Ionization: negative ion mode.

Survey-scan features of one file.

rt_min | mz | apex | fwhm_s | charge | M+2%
15.86 | 343.718 | 8.1e0 | 6 | - | -
15.88 | 806.621 | 1.5e1 | 9 | - | -
15.88 | 708.475 | 1.3e1 | 3 | - | -
15.88 | 160.844 | 7.1e0 | 5 | - | -
15.90 | 197.818 | 1.6e1 | 4 | - | -
15.91 | 141.931 | 1.2e1 | 4 | - | -
15.92 | 184.868 | 2.7e1 | 7 | - | -
15.93 | 465.336 | 1.8e1 | 9 | - | -
15.94 | 234.824 | 2.6e1 | 6 | - | -
15.94 | 208.834 | 2.1e1 | 6 | - | -
15.94 | 210.829 | 1.2e1 | 6 | - | -
15.94 | 569.366 | 1.0e1 | 3 | - | -
15.95 | 195.819 | 8.5e0 | 3 | - | -
15.96 | 695.551 | 1.9e1 | 3 | - | -
15.96 | 222.838 | 1.3e1 | 7 | - | -
15.97 | 308.763 | 1.8e1 | 6 | - | -
15.97 | 406.276 | 3.4e1 | 9 | - | -
15.97 | 681.447 | 1.6e1 | 6 | - | -
15.97 | 118.904 | 1.3e1 | 6 | - | -
15.99 | 201.863 | 3.2e1 | 10 | - | -
15.99 | 234.820 | 2.6e1 | 4 | - | -
15.99 | 135.896 | 1.4e1 | 16 | - | -
16.00 | 713.185 | 2.7e1 | 3 | - | -
16.00 | 182.868 | 5.1e0 | 6 | - | -
16.01 | 169.881 | 9.4e0 | 3 | - | -
16.02 | 409.286 | 1.7e1 | 4 | - | -
16.02 | 145.928 | 8.1e0 | 4 | - | -
16.02 | 395.295 | 2.5e1 | 4 | - | -
16.02 | 185.868 | 8.4e0 | 6 | - | -
16.03 | 1001.294 | 1.4e1 | 6 | - | -
16.04 | 216.857 | 3.4e1 | 8 | - | -
16.04 | 495.334 | 9.1e0 | 6 | - | -
16.04 | 959.627 | 7.1e0 | 6 | - | -
16.06 | 113.928 | 4.4e1 | 32 | - | -
16.06 | 655.503 | 4.4e1 | 7 | - | -
16.06 | 218.832 | 3.0e1 | 6 | - | -
16.06 | 293.179 | 2.7e1 | 4 | - | -
16.06 | 197.809 | 2.1e1 | 3 | - | -
16.06 | 141.933 | 1.2e1 | 5 | - | -
16.07 | 125.930 | 4.3e1 | 25 | - | -
16.09 | 197.813 | 2.4e1 | 4 | - | -
16.09 | 656.518 | 2.3e1 | 3 | - | -
16.09 | 210.828 | 8.9e0 | 2 | - | -
16.10 | 102.938 | 2.2e1 | 5 | - | -
16.10 | 409.266 | 1.3e1 | 2 | - | -
16.10 | 153.876 | 9.1e0 | 5 | - | -
16.11 | 263.170 | 2.3e1 | 8 | - | -
16.11 | 183.866 | 9.1e0 | 4 | - | -
16.11 | 457.333 | 9.1e0 | 10 | - | -
16.12 | 697.510 | 1.2e1 | 3 | - | -
16.12 | 1002.315 | 1.0e1 | 5 | - | -
16.13 | 184.866 | 3.6e1 | 7 | - | -
16.13 | 406.276 | 3.3e1 | 6 | - | -
16.13 | 114.940 | 1.9e1 | 6 | - | -
16.14 | 655.516 | 4.5e1 | 11 | - | -
16.14 | 113.929 | 3.9e1 | 5 | - | -
16.14 | 114.935 | 2.4e1 | 4 | - | -
16.14 | 926.252 | 1.8e1 | 4 | - | -
16.14 | 355.157 | 7.1e0 | 6 | - | -
16.15 | 222.845 | 2.1e1 | 3 | - | -
16.16 | 216.851 | 2.5e1 | 5 | - | -
16.16 | 263.175 | 1.7e1 | 3 | - | -
16.18 | 234.827 | 3.3e1 | 11 | - | -
16.18 | 433.341 | 1.6e1 | 8 | - | -
16.18 | 709.594 | 1.0e1 | 6 | - | -
16.18 | 223.833 | 8.1e0 | 4 | - | -
16.19 | 160.845 | 1.7e1 | 5 | - | -
16.19 | 197.864 | 1.6e1 | 7 | - | -
16.19 | 189.854 | 8.4e0 | 3 | - | -
16.19 | 153.873 | 7.1e0 | 3 | - | -
16.19 | 714.206 | 1.4e1 | 5 | - | -
16.19 | 637.158 | 9.1e0 | 5 | - | -
16.19 | 681.437 | 8.1e0 | 4 | - | -
16.20 | 641.462 | 1.9e1 | 7 | - | -
16.20 | 123.908 | 7.0e0 | 9 | - | -
16.20 | 471.358 | 6.1e0 | 4 | - | -
16.21 | 299.784 | 1.5e1 | 6 | - | -
16.21 | 494.112 | 8.0e0 | 5 | - | -
16.22 | 293.187 | 3.9e1 | 10 | - | -
16.22 | 118.905 | 1.3e1 | 4 | - | -
16.22 | 174.871 | 1.1e1 | 5 | - | -
16.23 | 216.855 | 2.9e1 | 2 | - | -
16.24 | 114.937 | 2.4e1 | 10 | - | -
16.24 | 686.504 | 1.7e1 | 7 | - | -
16.25 | 136.895 | 4.5e1 | 45 | - | -
16.25 | 184.869 | 2.2e1 | 6 | - | -
16.25 | 807.626 | 1.4e1 | 3 | - | -
16.25 | 783.432 | 7.1e0 | 3 | - | -
16.25 | 613.416 | 7.0e0 | 4 | - | -
16.26 | 627.440 | 2.6e1 | 7 | - | -
16.26 | 368.983 | 6.1e0 | 5 | - | -
16.27 | 201.862 | 3.2e1 | 4 | - | -
16.27 | 118.933 | 1.5e1 | 4 | - | -
16.27 | 782.455 | 1.4e1 | 4 | - | -
16.27 | 183.859 | 1.3e1 | 8 | - | -
16.27 | 219.839 | 1.2e1 | 4 | - | -
16.27 | 599.395 | 1.2e1 | 8 | - | -
16.28 | 481.336 | 2.7e1 | 7 | - | -
16.28 | 628.459 | 1.6e1 | 6 | - | -
16.28 | 387.712 | 8.1e0 | 4 | - | -
16.29 | 102.935 | 1.3e1 | 4 | - | -
16.29 | 272.790 | 9.1e0 | 4 | - | -
16.30 | 198.869 | 1.5e1 | 2 | - | -
16.30 | 182.992 | 8.5e0 | 3 | - | -
16.30 | 208.827 | 9.1e0 | 6 | - | -
16.31 | 741.433 | 4.5e1 | 4 | - | -
16.31 | 453.346 | 2.9e1 | 4 | - | -
16.31 | 169.884 | 9.1e0 | 3 | - | -
16.32 | 493.371 | 1.0e1 | 6 | - | -
16.32 | 697.432 | 7.1e0 | 6 | - | -
16.33 | 926.239 | 1.9e1 | 4 | - | -
16.34 | 325.189 | 3.1e1 | 17 | - | -
16.34 | 339.204 | 1.7e1 | 4 | - | -
16.35 | 808.399 | 1.0e1 | 5 | - | -
16.35 | 494.113 | 1.0e1 | 4 | - | -
16.35 | 144.927 | 3.0e1 | 6 | - | -
16.35 | 218.826 | 1.9e1 | 3 | - | -
16.35 | 597.411 | 1.4e1 | 8 | - | -
16.35 | 197.861 | 1.1e1 | 5 | - | -
16.36 | 901.693 | 3.1e1 | 7 | - | -
16.36 | 667.535 | 1.8e1 | 10 | - | -
16.37 | 485.289 | 2.8e1 | 8 | - | -
16.37 | 715.203 | 1.2e1 | 7 | - | -
16.38 | 806.627 | 2.7e1 | 8 | - | -
16.38 | 585.403 | 9.1e0 | 5 | - | -
16.39 | 201.862 | 3.3e1 | 4 | - | -
16.39 | 199.806 | 2.1e1 | 4 | - | -
16.39 | 162.844 | 1.9e1 | 8 | - | -
16.39 | 220.828 | 1.1e1 | 8 | - | -
16.39 | 102.932 | 1.0e1 | 5 | - | -
16.40 | 293.186 | 3.3e1 | 5 | - | -
16.40 | 641.451 | 1.1e1 | 4 | - | -
16.40 | 132.923 | 7.1e0 | 6 | - | -
16.40 | 132.900 | 7.1e0 | 6 | - | -
16.41 | 160.845 | 2.2e1 | 4 | - | -
16.41 | 195.813 | 2.1e1 | 5 | - | -
16.41 | 135.899 | 1.5e1 | 6 | - | -
16.41 | 118.901 | 9.7e0 | 4 | - | -
16.41 | 197.812 | 3.5e1 | 9 | - | -
16.41 | 925.233 | 2.8e1 | 6 | - | -
16.41 | 691.545 | 1.4e1 | 7 | - | -
16.41 | 142.946 | 5.1e0 | 5 | - | -
16.42 | 162.844 | 1.9e1 | 8 | - | -
16.43 | 451.338 | 2.6e1 | 8 | - | -
16.43 | 888.709 | 6.4e0 | 4 | - | -
16.44 | 234.825 | 4.5e1 | 12 | 1 | -
16.44 | 132.871 | 9.2e0 | 7 | - | -
16.45 | 638.153 | 6.1e0 | 3 | - | -
16.46 | 805.629 | 4.0e1 | 21 | - | -
16.46 | 218.827 | 2.5e1 | 5 | - | -
16.47 | 757.429 | 3.7e1 | 3 | - | -
16.47 | 201.860 | 3.2e1 | 5 | - | -
16.47 | 153.875 | 9.1e0 | 5 | - | -
16.47 | 518.959 | 7.1e0 | 5 | - | -
16.48 | 184.867 | 2.9e1 | 12 | - | -
16.48 | 845.595 | 1.5e1 | 2 | - | -
16.49 | 902.680 | 2.1e1 | 4 | - | -
16.50 | 805.620 | 3.8e1 | 4 | - | -
16.50 | 162.841 | 2.2e1 | 9 | - | -
16.50 | 667.514 | 1.0e1 | 6 | - | -
16.50 | 482.335 | 7.1e0 | 3 | - | -
16.50 | 232.829 | 6.1e0 | 4 | - | -
16.50 | 505.324 | 5.1e0 | 6 | - | -
16.51 | 723.578 | 8.1e0 | 6 | - | -
16.52 | 325.187 | 2.6e1 | 9 | - | -
16.52 | 926.249 | 2.1e1 | 3 | - | -
16.52 | 118.907 | 1.2e1 | 3 | - | -
16.52 | 585.372 | 9.1e0 | 5 | - | -
16.52 | 695.514 | 9.1e0 | 4 | - | -
16.52 | 615.468 | 8.8e0 | 6 | - | -
16.52 | 236.821 | 1.5e1 | 6 | - | -
16.52 | 479.346 | 1.0e1 | 4 | - | -
16.53 | 120.999 | 2.7e1 | 5 | - | -
16.53 | 264.172 | 1.5e1 | 3 | - | -
16.54 | 888.693 | 8.1e0 | 5 | - | -
16.55 | 760.625 | 1.3e1 | 4 | - | -
16.56 | 669.490 | 3.3e1 | 3 | - | -
16.56 | 264.164 | 9.1e0 | 3 | - | -
16.57 | 481.340 | 1.9e1 | 2 | - | -
16.58 | 407.275 | 1.9e1 | 2 | - | -
16.59 | 751.613 | 8.1e0 | 7 | - | -
16.60 | 465.335 | 3.1e1 | 10 | 1 | -
16.60 | 691.535 | 1.9e1 | 8 | - | -
16.60 | 715.186 | 9.1e0 | 4 | - | -
16.60 | 745.485 | 6.1e0 | 4 | - | -
16.60 | 441.267 | 5.1e0 | 4 | - | -
16.61 | 926.261 | 1.6e1 | 4 | - | -
16.61 | 524.369 | 1.6e1 | 4 | - | -
16.61 | 135.898 | 1.5e1 | 9 | - | -
16.62 | 670.497 | 9.1e0 | 3 | - | -
16.63 | 901.693 | 3.4e1 | 5 | - | -
16.63 | 235.817 | 7.9e0 | 4 | - | -
16.63 | 806.636 | 4.0e1 | 15 | - | -
16.63 | 495.320 | 3.5e1 | 4 | - | -
16.63 | 902.712 | 2.2e1 | 4 | - | -
16.64 | 902.668 | 2.1e1 | 6 | - | -
16.64 | 118.898 | 1.0e1 | 3 | - | -
16.65 | 201.858 | 2.5e1 | 7 | - | -
16.65 | 102.937 | 1.1e1 | 3 | - | -
16.65 | 132.869 | 1.0e1 | 7 | - | -
